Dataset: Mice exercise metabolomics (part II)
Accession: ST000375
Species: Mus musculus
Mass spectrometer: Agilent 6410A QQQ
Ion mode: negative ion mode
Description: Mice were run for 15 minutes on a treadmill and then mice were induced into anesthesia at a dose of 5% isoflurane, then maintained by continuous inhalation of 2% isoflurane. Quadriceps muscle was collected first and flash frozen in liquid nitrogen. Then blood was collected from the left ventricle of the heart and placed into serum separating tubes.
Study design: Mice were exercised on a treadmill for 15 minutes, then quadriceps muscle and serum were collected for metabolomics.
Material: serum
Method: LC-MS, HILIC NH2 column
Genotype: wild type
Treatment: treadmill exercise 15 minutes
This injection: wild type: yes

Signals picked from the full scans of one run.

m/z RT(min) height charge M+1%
280.984 3.02 1.2e3 - -
460.284 3.02 1.0e3 - -
778.562 3.02 9.7e2 - -
797.535 3.04 3.5e3 1 59
886.608 3.04 3.1e3 1 59
799.548 3.04 2.1e3 1 44
544.965 3.04 1.1e3 - -
141.018 3.05 2.2e3 - -
759.520 3.05 1.4e3 - -
510.236 3.05 1.2e3 - -
494.969 3.05 1.2e3 - -
321.212 3.05 9.2e2 - -
834.576 3.07 1.6e3 1 56
381.239 3.07 8.8e2 - -
807.492 3.09 3.0e3 - -
831.498 3.09 8.3e2 - -
906.634 3.10 3.6e3 1 49
163.062 3.10 2.0e3 - -
767.525 3.10 1.6e3 - -
199.037 3.10 1.0e3 - -
337.206 3.10 9.5e2 - -
430.976 3.10 9.0e2 - -
893.631 3.10 8.2e2 - -
743.491 3.12 3.6e3 1 42
263.117 3.12 1.8e3 - -
735.514 3.12 1.6e3 1 49
803.466 3.12 1.1e3 - -
307.193 3.12 1.0e3 - -
367.224 3.12 8.5e2 - -
733.504 3.14 3.2e3 - -
151.059 3.14 1.5e3 - -
904.624 3.14 1.4e3 1 78
223.082 3.14 1.3e3 - -
878.604 3.15 2.4e3 1 60
287.161 3.15 2.0e3 - -
808.525 3.15 1.3e3 1 50
707.485 3.15 1.1e3 1 60
444.973 3.15 1.0e3 - -
819.538 3.17 1.7e3 - -
165.077 3.17 1.5e3 - -
395.389 3.17 1.5e3 - -
209.069 3.17 1.2e3 - -
836.536 3.17 8.1e2 - -
353.206 3.19 1.5e3 - -
717.478 3.19 1.3e3 - -
795.533 3.20 1.9e3 - -
818.566 3.20 1.7e3 - -
767.539 3.20 1.6e3 1 71
850.565 3.20 1.5e3 1 63
867.563 3.20 1.3e3 - -
248.043 3.20 8.3e2 - -
778.542 3.20 8.1e2 - -
230.987 3.22 1.4e3 - -
397.225 3.22 9.0e2 - -
309.174 3.24 2.0e3 - -
818.557 3.24 1.8e3 - -
180.990 3.24 1.5e3 - -
383.353 3.24 1.5e3 - -
822.533 3.24 1.4e3 - -
250.146 3.24 1.2e3 - -
394.977 3.24 1.0e3 - -
644.958 3.24 9.1e2 - -
794.542 3.25 2.3e3 - -
821.531 3.25 1.6e3 - -
820.545 3.25 1.4e3 - -
271.085 3.25 1.4e3 - -
274.056 3.25 1.1e3 - -
739.516 3.25 8.3e2 - -
197.809 3.27 1.9e3 - -
261.058 3.27 1.7e3 - -
269.059 3.27 1.0e3 - -
238.087 3.27 8.4e2 - -
367.359 3.29 3.3e3 1 30
208.070 3.29 1.5e3 - -
509.218 3.29 1.1e3 1 45
211.066 3.29 8.0e2 - -
134.074 3.30 1.5e3 - -
330.980 3.30 1.4e3 - -
287.160 3.30 1.2e3 - -
380.979 3.30 1.0e3 - -
92.929 3.30 1.0e3 - -
383.140 3.30 9.3e2 - -
282.040 3.30 9.2e2 - -
353.342 3.30 9.0e2 - -
569.254 3.32 2.3e3 1 35
793.534 3.32 2.2e3 - -
134.895 3.32 2.0e3 - -
819.554 3.32 1.2e3 - -
199.037 3.32 9.8e2 - -
399.117 3.32 8.8e2 - -
258.076 3.34 3.3e3 - -
365.342 3.35 1.9e3 1 36
817.535 3.35 1.4e3 - -
769.516 3.35 1.1e3 - -
136.937 3.35 8.3e2 - -
869.566 3.35 8.1e2 1 54
225.084 3.37 8.1e2 - -
130.993 3.39 1.6e3 - -
280.984 3.39 1.5e3 - -
260.074 3.39 1.0e3 - -
367.107 3.40 2.2e3 1 22
339.327 3.40 2.2e3 1 30
555.241 3.40 1.8e3 - -
195.812 3.40 1.6e3 - -
272.057 3.40 1.4e3 - -
380.976 3.40 1.1e3 - -
694.956 3.40 9.8e2 - -
278.055 3.40 9.2e2 - -
806.523 3.40 9.0e2 - -
794.947 3.40 8.6e2 - -
263.054 3.40 8.5e2 - -
193.063 3.42 2.7e3 - -
274.053 3.42 1.2e3 - -
644.964 3.42 9.3e2 - -
430.974 3.42 9.0e2 - -
820.553 3.42 8.9e2 - -
321.174 3.42 8.8e2 - -
369.126 3.44 1.5e3 - -
219.044 3.44 1.4e3 - -
417.075 3.44 1.2e3 - -
151.061 3.44 1.1e3 - -
344.979 3.44 8.3e2 - -
527.394 3.44 8.1e2 - -
249.036 3.45 2.9e3 - -
183.013 3.45 2.1e3 - -
535.340 3.47 1.1e3 - -
388.251 3.49 2.0e3 1 35
199.805 3.49 9.1e2 - -
967.517 3.50 2.6e3 - -
362.236 3.50 1.6e3 - -
970.520 3.50 1.1e3 1 72
386.237 3.50 9.1e2 - -
983.486 3.50 8.1e2 1 69
222.099 3.52 1.4e3 - -
594.960 3.52 9.2e2 - -
323.294 3.52 8.2e2 - -
357.283 3.54 2.2e3 - -
969.518 3.55 2.1e3 - -
335.295 3.55 1.4e3 - -
357.280 3.57 2.4e3 - -
968.522 3.57 1.5e3 - -
218.038 3.57 9.6e2 - -
369.295 3.57 8.0e2 - -
333.280 3.59 2.4e3 - -
499.364 3.59 2.0e3 1 37
242.079 3.59 1.9e3 - -
176.046 3.60 2.2e3 - -
134.049 3.62 1.3e3 - -
923.559 3.62 1.1e3 1 57
85.030 3.65 8.2e2 - -
193.059 3.67 2.4e3 - -
961.487 3.67 1.1e3 - -
899.566 3.69 3.4e3 1 49
507.298 3.69 1.7e3 - -
366.222 3.70 1.9e3 - -
101.025 3.70 1.2e3 - -
985.492 3.70 8.7e2 - -
299.261 3.70 8.6e2 - -
367.229 3.72 1.6e3 - -
960.490 3.72 9.3e2 - -
895.537 3.74 1.9e3 1 61
891.586 3.74 1.3e3 - -
71.015 3.74 1.2e3 - -
898.553 3.74 9.5e2 - -
905.521 3.75 1.4e3 1 65
897.550 3.77 2.2e3 1 51
379.248 3.79 1.6e3 - -
209.078 3.79 1.2e3 - -
959.485 3.80 1.7e3 - -
271.089 3.80 9.4e2 - -
113.025 3.82 2.9e3 - -
946.516 3.82 1.5e3 1 58
483.300 3.82 1.2e3 - -
143.036 3.84 1.1e3 - -
339.208 3.85 3.8e3 1 25
461.311 3.85 3.4e3 - -
941.492 3.85 8.8e2 1 65
171.102 3.85 8.6e2 - -
193.056 3.87 2.3e3 - -
895.526 3.87 1.3e3 - -
225.081 3.87 8.5e2 - -
855.504 3.89 2.2e3 1 47
875.540 3.89 1.1e3 - -
241.075 3.89 1.1e3 - -
879.504 3.89 1.1e3 1 52
849.549 3.90 1.8e3 1 51
121.031 3.90 1.7e3 - -
851.562 3.90 8.8e2 - -
128.072 3.90 8.5e2 - -
268.237 3.92 2.3e3 - -
161.046 3.92 1.3e3 - -
969.519 3.92 1.0e3 - -
893.497 3.92 9.9e2 1 70
831.502 3.94 3.6e3 1 49
459.296 3.94 2.4e3 1 27
847.536 3.94 1.4e3 1 62
481.318 3.94 1.2e3 1 36
444.971 3.94 8.4e2 - -
821.521 3.95 2.4e3 1 55
375.221 3.95 2.4e3 - -
271.231 3.95 2.1e3 - -
823.534 3.95 1.7e3 1 44
218.035 3.95 1.4e3 - -
172.959 3.95 1.3e3 - -
315.212 3.97 3.4e3 - -
342.139 3.97 1.5e3 - -
594.962 3.97 1.0e3 - -
435.297 3.99 2.9e3 1 31
280.983 3.99 1.3e3 - -
544.970 3.99 9.1e2 - -
394.979 3.99 8.5e2 - -
901.554 4.00 1.1e3 1 78
311.147 4.02 2.5e3 - -
130.993 4.02 1.2e3 - -
265.217 4.02 1.2e3 - -
805.486 4.02 1.2e3 1 43
273.185 4.02 1.1e3 - -
1038.602 4.02 9.3e2 1 68
330.980 4.02 9.2e2 - -
230.987 4.05 1.4e3 - -
243.065 4.07 9.5e2 - -
311.138 4.10 2.9e3 - -
190.018 4.10 2.8e3 - -
275.202 4.10 2.3e3 - -
212.067 4.10 1.7e3 - -
297.247 4.12 2.2e3 - -
203.995 4.12 1.4e3 - -
557.285 4.14 9.9e2 - -
369.120 4.15 2.6e3 1 17
280.982 4.15 1.2e3 - -
249.184 4.15 1.0e3 - -
286.104 4.15 8.6e2 - -
343.227 4.17 2.7e3 1 23
368.111 4.22 3.6e3 - -
898.319 4.22 1.2e3 - -
146.001 4.22 1.0e3 - -
763.508 4.22 9.0e2 - -
261.055 4.22 8.4e2 - -
555.273 4.24 3.7e3 1 36
187.008 4.24 2.7e3 - -
252.205 4.24 9.8e2 - -
511.303 4.24 8.7e2 - -
132.066 4.25 1.4e3 - -
239.198 4.25 1.2e3 - -
124.007 4.25 9.8e2 - -
113.052 4.25 8.4e2 - -
243.063 4.27 1.6e3 - -
114.031 4.27 1.1e3 - -
531.271 4.27 9.7e2 - -
395.292 4.30 2.4e3 - -
195.140 4.32 1.5e3 - -
240.131 4.32 1.4e3 - -
399.115 4.32 1.3e3 - -
180.990 4.32 1.1e3 - -
355.065 4.32 9.5e2 - -
510.291 4.34 1.3e3 - -
746.512 4.35 1.2e3 - -
225.186 4.37 3.4e3 - -
235.178 4.37 1.1e3 - -
879.344 4.37 1.1e3 - -
507.273 4.39 2.7e3 1 39
561.246 4.39 1.1e3 - -
212.066 4.40 1.9e3 - -
791.543 4.40 1.8e3 - -
428.175 4.40 1.1e3 - -
1150.560 4.40 9.2e2 - -
113.053 4.40 8.9e2 - -
357.060 4.40 8.6e2 - -
319.228 4.42 3.4e3 1 26
762.507 4.42 1.8e3 - -
249.033 4.42 1.2e3 - -
167.042 4.42 1.1e3 - -
483.273 4.44 2.7e3 - -
881.344 4.45 9.0e2 1 43
879.350 4.45 8.9e2 - -
226.189 4.45 8.3e2 - -
237.187 4.45 8.2e2 - -
213.186 4.47 3.2e3 - -
172.990 4.47 2.4e3 - -
763.510 4.49 9.2e2 - -
790.539 4.50 3.0e3 - -
223.170 4.50 1.4e3 - -
321.045 4.54 2.0e3 1 26
317.213 4.54 1.4e3 - -
262.133 4.55 9.8e2 - -
299.255 4.57 9.4e2 - -
196.072 4.57 8.7e2 - -
132.067 4.59 1.6e3 - -
881.341 4.59 8.8e2 - -
692.315 4.60 2.7e3 1 28
342.134 4.60 2.4e3 - -
1084.023 4.60 1.2e3 1 100
90.046 4.60 1.1e3 - -
209.069 4.65 8.8e2 - -
691.320 4.67 2.0e3 - -
1149.057 4.67 1.5e3 - -
428.179 4.67 1.2e3 - -
896.327 4.67 1.1e3 - -
821.388 4.67 1.0e3 - -
1083.524 4.69 3.8e3 1 63
378.091 4.69 2.2e3 - -
327.235 4.70 1.1e3 - -
221.068 4.70 8.7e2 - -
177.045 4.70 8.6e2 - -
559.247 4.72 3.7e3 1 30
1149.560 4.72 1.4e3 1 92
1151.057 4.74 8.5e2 - -
295.229 4.75 1.7e3 - -
213.184 4.75 8.1e2 - -
261.058 4.75 8.1e2 - -
97.029 4.77 1.6e3 - -
125.019 4.77 1.5e3 - -
188.988 4.79 3.4e3 - -
168.036 4.80 3.7e3 - -
762.508 4.80 1.3e3 - -
297.240 4.80 1.2e3 - -
1150.059 4.82 1.8e3 - -
213.016 4.82 1.7e3 - -
228.081 4.82 1.4e3 - -
327.142 4.82 1.2e3 - -
241.217 4.84 1.1e3 - -
198.070 4.84 1.1e3 - -
560.254 4.84 8.8e2 - -
284.116 4.87 2.4e3 - -
239.164 4.87 8.7e2 - -
355.065 4.89 8.6e2 - -
249.033 4.90 1.5e3 - -
244.138 4.94 1.8e3 - -
720.351 4.94 1.1e3 - -
146.000 4.94 1.1e3 - -
458.213 4.95 2.0e3 - -
327.145 4.95 2.0e3 - -
364.231 4.97 1.1e3 - -
261.055 4.97 9.1e2 - -
305.067 4.97 8.1e2 - -
241.092 4.99 8.6e2 - -
185.156 5.04 1.8e3 - -
343.128 5.04 8.7e2 - -
212.066 5.07 2.1e3 - -
349.127 5.07 8.1e2 - -
896.320 5.09 1.7e3 - -
117.076 5.09 1.7e3 - -
460.211 5.09 9.8e2 - -
355.069 5.09 9.6e2 - -
897.316 5.10 3.9e3 1 31
280.983 5.10 8.7e2 - -
203.996 5.12 1.2e3 - -
330.152 5.12 1.1e3 - -
220.125 5.15 3.9e3 - -
221.153 5.15 2.2e3 - -
488.249 5.15 1.9e3 - -
331.149 5.15 1.3e3 - -
388.147 5.15 9.3e2 - -
121.030 5.15 8.9e2 - -
198.073 5.17 2.3e3 - -
236.107 5.17 2.1e3 - -
147.083 5.17 1.0e3 - -
194.988 5.17 9.8e2 - -
92.929 5.19 2.4e3 - -
180.992 5.19 1.1e3 - -
317.119 5.20 1.3e3 - -
341.101 5.20 1.1e3 - -
387.166 5.22 3.6e3 - -
334.150 5.22 1.2e3 - -
388.157 5.22 1.0e3 - -
138.021 5.24 1.1e3 - -
284.268 5.24 8.7e2 - -
330.156 5.24 8.4e2 - -
254.034 5.24 8.3e2 - -
147.046 5.25 2.3e3 - -
554.211 5.25 1.5e3 - -
153.021 5.25 1.2e3 - -
136.893 5.25 1.1e3 - -
356.147 5.25 8.4e2 - -
152.045 5.27 2.2e3 - -
94.926 5.27 1.5e3 - -
261.128 5.29 9.5e2 - -
283.031 5.29 8.1e2 - -
417.073 5.30 1.2e3 - -
217.032 5.32 3.2e3 - -
404.104 5.34 1.1e3 - -
263.055 5.34 1.0e3 - -
88.128 5.34 1.0e3 - -
584.250 5.34 8.5e2 - -
204.086 5.35 2.0e3 - -
115.073 5.35 1.8e3 - -
540.191 5.35 8.3e2 - -
538.190 5.37 1.5e3 - -
1180.741 5.39 2.5e3 - -
161.046 5.39 1.8e3 - -
345.090 5.39 1.4e3 - -
263.061 5.40 1.0e3 - -
208.072 5.42 1.8e3 - -
134.895 5.44 2.4e3 - -
404.109 5.44 1.2e3 - -
388.150 5.44 8.4e2 - -
343.124 5.45 1.1e3 - -
381.094 5.45 1.0e3 - -
840.545 5.45 9.0e2 - -
271.088 5.45 8.8e2 - -
